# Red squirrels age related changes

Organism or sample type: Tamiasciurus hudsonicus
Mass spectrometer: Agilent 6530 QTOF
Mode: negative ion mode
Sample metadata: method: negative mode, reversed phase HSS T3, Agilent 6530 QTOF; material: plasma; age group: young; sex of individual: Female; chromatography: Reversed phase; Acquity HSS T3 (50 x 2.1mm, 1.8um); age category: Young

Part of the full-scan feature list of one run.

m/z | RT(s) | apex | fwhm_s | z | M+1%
164.836 | 30 | 2.3e3 | 3 | - | -
148.947 | 30 | 1.9e3 | 3 | - | -
192.929 | 30 | 1.7e3 | 3 | - | -
170.868 | 30 | 1.3e3 | 3 | - | -
182.898 | 30 | 9.8e2 | 2 | - | -
194.924 | 30 | 9.7e2 | 2 | - | -
242.942 | 31 | 4.4e3 | 2 | - | -
226.965 | 31 | 4.1e3 | 2 | - | -
170.944 | 31 | 2.0e3 | 3 | - | -
216.935 | 31 | 1.5e3 | 3 | - | -
145.098 | 31 | 1.1e3 | 4 | - | -
258.916 | 31 | 1.1e3 | 4 | - | -
362.939 | 32 | 4.4e3 | 2 | - | -
582.880 | 32 | 3.1e3 | 2 | - | -
514.893 | 32 | 2.7e3 | 2 | - | -
310.932 | 32 | 2.7e3 | 3 | - | -
294.953 | 32 | 2.6e3 | 2 | - | -
430.928 | 32 | 2.3e3 | 2 | - | -
417.048 | 32 | 2.3e3 | 3 | - | -
718.854 | 32 | 2.3e3 | 2 | - | -
394.890 | 32 | 2.2e3 | 2 | - | -
634.894 | 32 | 1.5e3 | 2 | - | -
403.033 | 32 | 1.1e3 | 3 | - | -
335.045 | 32 | 9.8e2 | 2 | - | -
630.883 | 32 | 2.8e3 | 3 | - | -
562.898 | 32 | 2.7e3 | 3 | - | -
485.035 | 32 | 2.5e3 | 3 | - | -
650.867 | 32 | 2.5e3 | 2 | - | -
688.997 | 32 | 2.4e3 | 3 | - | -
553.022 | 32 | 2.1e3 | 3 | - | -
756.985 | 32 | 2.0e3 | 3 | - | -
426.922 | 32 | 1.9e3 | 3 | - | -
349.060 | 32 | 1.9e3 | 3 | - | -
674.980 | 32 | 1.6e3 | 3 | - | -
891.832 | 32 | 1.4e3 | 2 | - | -
786.843 | 32 | 1.4e3 | 2 | - | -
925.825 | 32 | 1.4e3 | 2 | - | -
745.868 | 32 | 1.3e3 | 2 | - | -
755.855 | 32 | 1.3e3 | 2 | - | -
857.841 | 32 | 1.3e3 | 2 | - | -
823.849 | 32 | 1.2e3 | 2 | - | -
471.018 | 32 | 1.1e3 | 2 | - | -
810.951 | 32 | 1.1e3 | 2 | - | -
606.990 | 33 | 1.4e3 | 3 | - | -
892.957 | 33 | 1.4e3 | 2 | - | -
983.823 | 33 | 1.3e3 | 2 | - | -
264.934 | 33 | 5.3e3 | 3 | - | -
971.319 | 33 | 4.7e3 | 2 | 2 | 78
835.343 | 33 | 4.3e3 | 2 | 2 | 82
937.325 | 33 | 4.3e3 | 2 | - | -
903.332 | 33 | 4.1e3 | 2 | - | -
801.350 | 33 | 4.0e3 | 2 | - | -
869.337 | 33 | 3.9e3 | 2 | 2 | 90
767.356 | 33 | 3.5e3 | 2 | - | -
691.382 | 33 | 3.0e3 | 2 | 2 | 60
741.850 | 33 | 2.8e3 | 2 | - | -
979.822 | 33 | 2.3e3 | 2 | - | -
877.836 | 33 | 2.3e3 | 2 | - | -
674.860 | 33 | 2.1e3 | 3 | - | -
528.852 | 34 | 3.2e3 | 2 | - | -
172.941 | 35 | 5.3e3 | 2 | - | -
162.912 | 35 | 5.9e3 | 2 | - | -
222.868 | 35 | 5.7e3 | 2 | - | -
131.040 | 38 | 2.6e3 | 5 | - | -
175.033 | 38 | 1.8e3 | 3 | - | -
147.032 | 40 | 4.9e3 | 3 | - | -
229.047 | 40 | 4.3e3 | 4 | - | -
88.041 | 40 | 3.3e3 | 3 | - | -
252.944 | 40 | 2.4e3 | 4 | - | -
75.009 | 40 | 2.2e3 | 3 | - | -
231.047 | 40 | 2.0e3 | 5 | - | -
296.084 | 40 | 5.4e3 | 3 | - | -
161.009 | 40 | 5.2e3 | 4 | - | -
189.087 | 40 | 5.1e3 | 3 | - | -
288.037 | 40 | 4.8e3 | 3 | - | -
493.003 | 40 | 4.5e3 | 4 | - | -
161.044 | 40 | 4.5e3 | 4 | - | -
371.119 | 40 | 3.8e3 | 3 | 1 | 30
132.031 | 40 | 3.7e3 | 3 | - | -
420.129 | 40 | 3.3e3 | 2 | - | -
293.056 | 40 | 2.5e3 | 4 | - | -
354.045 | 40 | 2.4e3 | 2 | - | -
134.072 | 40 | 2.1e3 | 3 | - | -
447.063 | 40 | 2.0e3 | 4 | - | -
221.026 | 40 | 1.9e3 | 3 | - | -
99.009 | 40 | 1.9e3 | 4 | - | -
355.081 | 40 | 1.9e3 | 4 | - | -
71.015 | 40 | 1.7e3 | 4 | - | -
117.020 | 40 | 1.7e3 | 4 | - | -
59.015 | 40 | 1.5e3 | 5 | - | -
550.961 | 40 | 1.5e3 | 4 | - | -
191.180 | 40 | 1.3e3 | 3 | - | -
248.045 | 40 | 1.2e3 | 3 | - | -
451.121 | 40 | 1.1e3 | 3 | - | -
107.035 | 40 | 1.1e3 | 3 | - | -
469.046 | 40 | 1.1e3 | 3 | - | -
85.030 | 40 | 1.0e3 | 5 | - | -
214.066 | 41 | 5.9e3 | 3 | - | -
243.061 | 41 | 5.9e3 | 4 | - | -
115.004 | 41 | 5.7e3 | 3 | - | -
190.972 | 41 | 4.3e3 | 8 | - | -
226.975 | 41 | 4.3e3 | 3 | - | -
495.000 | 41 | 4.1e3 | 5 | - | -
345.998 | 41 | 4.1e3 | 3 | - | -
173.092 | 41 | 3.7e3 | 3 | - | -
169.010 | 41 | 3.5e3 | 3 | - | -
199.036 | 41 | 3.5e3 | 2 | - | -
269.056 | 41 | 3.4e3 | 3 | - | -
162.977 | 41 | 3.2e3 | 5 | - | -
283.068 | 41 | 3.1e3 | 5 | - | -
278.055 | 41 | 3.1e3 | 3 | - | -
193.815 | 41 | 3.1e3 | 9 | - | -
401.956 | 41 | 3.0e3 | 3 | - | -
160.061 | 41 | 2.9e3 | 4 | - | -
403.955 | 41 | 2.6e3 | 3 | - | -
201.990 | 41 | 2.5e3 | 7 | - | -
178.061 | 41 | 2.4e3 | 3 | - | -
143.035 | 41 | 2.3e3 | 5 | - | -
552.956 | 41 | 2.0e3 | 3 | - | -
387.113 | 41 | 2.0e3 | 3 | - | -
189.039 | 41 | 1.9e3 | 2 | - | -
597.097 | 41 | 1.9e3 | 3 | - | -
155.007 | 41 | 1.9e3 | 6 | - | -
160.024 | 41 | 1.7e3 | 3 | - | -
497.001 | 41 | 1.6e3 | 4 | - | -
271.057 | 41 | 1.5e3 | 3 | - | -
110.977 | 41 | 1.3e3 | 3 | - | -
272.038 | 41 | 1.3e3 | 3 | - | -
422.125 | 41 | 1.3e3 | 3 | - | -
119.947 | 41 | 1.2e3 | 7 | - | -
459.916 | 41 | 1.1e3 | 3 | - | -
200.805 | 41 | 1.0e3 | 6 | - | -
341.101 | 41 | 1.0e3 | 4 | - | -
146.079 | 41 | 5.4e3 | 3 | - | -
126.020 | 41 | 4.6e3 | 5 | - | -
205.069 | 41 | 1.9e3 | 5 | - | -
300.041 | 41 | 1.5e3 | 3 | - | -
461.911 | 41 | 1.5e3 | 3 | - | -
301.034 | 41 | 1.1e3 | 3 | - | -
299.097 | 41 | 1.0e3 | 3 | - | -
164.976 | 41 | 9.9e2 | 4 | - | -
285.082 | 42 | 3.9e3 | 5 | - | -
163.056 | 42 | 2.9e3 | 3 | - | -
84.010 | 42 | 1.7e3 | 3 | - | -
127.039 | 42 | 2.4e3 | 6 | - | -
404.104 | 42 | 2.1e3 | 4 | - | -
267.071 | 43 | 5.7e3 | 11 | - | -
140.996 | 43 | 4.7e3 | 4 | - | -
282.915 | 43 | 3.8e3 | 3 | - | -
204.923 | 43 | 2.7e3 | 5 | - | -
284.913 | 43 | 2.5e3 | 3 | - | -
116.034 | 43 | 2.0e3 | 4 | - | -
142.993 | 43 | 1.9e3 | 3 | - | -
122.986 | 43 | 1.1e3 | 3 | - | -
202.925 | 43 | 4.2e3 | 5 | - | -
170.994 | 43 | 3.9e3 | 4 | - | -
134.012 | 43 | 3.5e3 | 3 | - | -
388.100 | 43 | 2.4e3 | 5 | - | -
340.875 | 43 | 2.3e3 | 4 | - | -
982.990 | 43 | 2.3e3 | 15 | 1 | 27
344.001 | 43 | 2.1e3 | 4 | - | -
262.882 | 43 | 2.0e3 | 6 | - | -
62.992 | 43 | 1.5e3 | 6 | - | -
324.998 | 43 | 1.3e3 | 3 | - | -
400.831 | 43 | 1.1e3 | 4 | - | -
365.014 | 44 | 2.5e3 | 3 | - | -
174.039 | 44 | 2.5e3 | 4 | - | -
402.115 | 44 | 1.3e3 | 3 | - | -
303.033 | 44 | 1.3e3 | 2 | - | -
312.924 | 44 | 3.4e3 | 3 | - | -
113.022 | 44 | 2.8e3 | 8 | - | -
373.038 | 44 | 2.7e3 | 3 | - | -
256.965 | 44 | 2.7e3 | 4 | - | -
343.035 | 44 | 2.0e3 | 3 | - | -
314.923 | 44 | 1.9e3 | 4 | - | -
417.006 | 44 | 1.2e3 | 4 | - | -
286.931 | 44 | 1.2e3 | 7 | - | -
195.934 | 44 | 1.1e3 | 2 | - | -
154.963 | 45 | 1.4e3 | 4 | - | -
212.875 | 45 | 1.0e3 | 7 | - | -
192.984 | 45 | 3.1e3 | 2 | - | -
282.033 | 45 | 1.0e3 | 3 | - | -
260.018 | 46 | 1.4e3 | 7 | - | -
134.016 | 46 | 1.2e3 | 5 | - | -
286.937 | 46 | 1.1e3 | 6 | - | -
154.917 | 47 | 2.5e3 | 10 | - | -
209.031 | 47 | 2.4e3 | 8 | - | -
212.998 | 47 | 1.2e3 | 3 | - | -
160.959 | 47 | 1.2e3 | 4 | - | -
212.955 | 47 | 1.8e3 | 12 | - | -
171.000 | 47 | 1.5e3 | 3 | - | -
289.066 | 47 | 1.5e3 | 8 | - | -
131.040 | 47 | 1.3e3 | 6 | - | -
68.996 | 47 | 1.1e3 | 15 | - | -
102.957 | 48 | 1.8e3 | 6 | - | -
147.029 | 48 | 5.7e3 | 5 | - | -
205.839 | 48 | 2.6e3 | 6 | - | -
207.836 | 48 | 2.6e3 | 6 | - | -
96.961 | 49 | 4.3e3 | 10 | - | -
164.948 | 49 | 2.4e3 | 6 | - | -
